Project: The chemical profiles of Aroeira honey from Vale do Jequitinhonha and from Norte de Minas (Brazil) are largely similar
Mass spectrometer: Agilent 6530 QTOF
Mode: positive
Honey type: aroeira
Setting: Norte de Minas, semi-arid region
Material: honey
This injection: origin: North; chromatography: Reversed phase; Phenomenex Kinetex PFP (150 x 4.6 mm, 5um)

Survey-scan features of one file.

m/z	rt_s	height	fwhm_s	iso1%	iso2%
427.152	563	2.1e3	8	40	-
363.113	563	1.6e3	14	-	-
148.114	563	1.4e3	5	-	-
267.065	563	1.3e3	18	-	-
150.027	564	4.8e3	18	-	-
151.076	564	1.3e3	22	-	-
441.298	564	1.2e3	21	-	-
489.192	564	1.2e3	11	-	-
373.183	564	4.3e3	7	-	-
335.160	564	4.0e3	11	-	-
371.228	564	3.3e3	4	-	-
273.125	564	3.3e3	7	-	-
393.298	564	2.2e3	41	-	-
149.061	564	2.1e3	13	-	-
315.158	564	2.1e3	13	-	-
282.097	564	2.1e3	6	-	-
123.100	564	1.9e3	4	-	-
273.182	564	1.3e3	9	-	-
305.156	564	1.3e3	17	-	-
413.171	565	5.4e3	13	-	-
121.029	565	3.4e3	6	-	-
329.172	565	2.4e3	25	-	-
174.075	565	1.5e3	6	-	-
279.159	565	1.4e3	18	-	-
149.096	565	1.2e3	22	-	-
109.069	565	1.2e3	3	-	-
297.240	565	2.5e3	20	-	-
347.084	565	2.0e3	25	-	-
486.142	565	1.8e3	5	-	-
388.254	565	1.6e3	4	-	-
313.122	565	1.5e3	8	-	-
336.159	565	1.2e3	4	-	-
445.159	566	1.4e3	8	-	-
303.138	566	3.2e3	15	-	-
264.087	566	1.8e3	6	-	-
201.127	566	1.2e3	4	-	-
139.076	567	1.8e3	17	-	-
265.024	567	1.6e3	5	-	-
216.979	567	1.6e3	11	-	-
943.992	567	1.2e3	19	-	-
